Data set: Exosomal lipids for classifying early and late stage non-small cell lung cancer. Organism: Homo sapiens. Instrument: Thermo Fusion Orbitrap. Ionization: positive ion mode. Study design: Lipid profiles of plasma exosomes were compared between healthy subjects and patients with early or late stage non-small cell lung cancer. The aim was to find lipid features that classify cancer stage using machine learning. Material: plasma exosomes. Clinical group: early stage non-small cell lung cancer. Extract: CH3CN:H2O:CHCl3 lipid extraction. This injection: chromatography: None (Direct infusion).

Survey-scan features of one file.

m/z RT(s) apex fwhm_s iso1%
355.368 187 7.7e5 151 22
310.310 187 7.2e5 97 23
282.279 187 6.8e5 86 21
1000.788 187 6.6e5 151 70
284.295 187 4.9e5 151 21
256.263 187 4.1e5 151 -
676.681 187 3.8e5 86 23
723.588 187 3.1e5 231 -
173.449 187 3.1e5 32 -
366.373 187 2.7e5 151 -
697.658 187 2.5e5 43 52
652.419 187 2.3e5 258 -
784.585 187 1.8e5 145 -
723.661 187 1.4e5 43 -
1038.744 187 1.3e5 54 73
1342.927 187 1.2e5 194 -
593.598 187 1.1e5 151 -
647.645 187 1.1e5 32 -
230.175 187 1.0e5 258 -
447.117 187 9.7e4 151 -
363.261 187 9.6e4 97 -
227.164 187 9.4e4 135 -
626.302 187 9.0e4 59 -
767.535 187 8.7e4 70 -
619.614 187 8.4e4 38 -
638.403 187 8.3e4 108 -
504.389 187 8.3e4 124 -
548.301 187 8.2e4 38 -
678.902 187 7.8e4 59 -
482.324 187 7.6e4 81 -
229.216 187 7.5e4 32 -
362.799 187 7.3e4 48 -
293.191 187 7.0e4 27 -
193.159 187 6.6e4 38 -
195.174 187 6.6e4 48 -
304.248 187 6.2e4 65 -
321.315 192 3.7e5 108 -
713.632 192 1.6e5 43 -
332.292 192 1.1e5 43 -
459.298 192 8.9e4 97 -
613.370 192 8.9e4 102 -
350.207 192 8.7e4 48 -
1095.688 192 8.5e4 65 -
526.863 192 8.4e4 75 -
823.604 192 8.1e4 59 -
425.775 192 7.8e4 32 -
347.226 192 7.8e4 91 -
607.391 192 7.8e4 97 -
391.230 192 6.4e4 32 -
498.901 197 2.9e5 70 -
294.939 197 1.3e5 97 -
650.850 197 1.2e5 75 -
556.860 197 8.6e4 32 -
220.182 197 6.7e4 43 -
202.107 197 6.4e4 43 -
226.951 203 4.9e5 156 -
430.914 203 3.2e5 70 -
566.889 203 2.9e5 70 -
446.888 203 2.3e5 81 -
362.926 203 2.1e5 81 -
634.876 203 1.6e5 91 -
378.900 203 1.4e5 113 -
702.863 203 1.3e5 59 -
514.875 219 1.9e5 70 -
582.863 219 1.7e5 70 -
310.913 219 9.0e4 65 -
301.211 224 1.1e5 172 -
491.796 224 9.0e4 102 -
558.901 224 8.5e4 86 -
850.786 224 7.7e4 38 -
370.432 224 7.6e4 48 -
371.327 230 1.3e5 59 -
420.276 235 8.9e4 70 -
724.718 235 8.2e4 48 -
653.422 235 7.9e4 124 -
375.095 235 6.7e4 32 -
759.221 235 6.3e4 38 -
490.914 240 1.3e5 118 -
432.360 246 4.2e5 97 28
442.285 246 2.8e5 59 -
389.257 246 2.3e5 43 -
470.316 246 1.8e5 75 -
426.311 246 1.7e5 97 -
390.313 246 1.6e5 102 -
454.342 246 1.1e5 97 -
714.536 246 9.4e4 65 -
307.111 246 8.7e4 48 -
394.754 246 8.3e4 113 -
687.631 246 7.9e4 210 -
875.789 246 7.6e4 129 -
1054.297 246 7.1e4 27 -
284.331 246 6.9e4 59 -
338.342 251 1.2e7 65 -
404.329 251 8.8e5 102 22
599.444 251 3.9e5 113 46
412.434 251 9.8e4 75 -
774.708 251 8.8e4 70 -
627.475 251 8.6e4 59 -
517.305 251 7.5e4 54 -
651.434 251 7.2e4 59 -
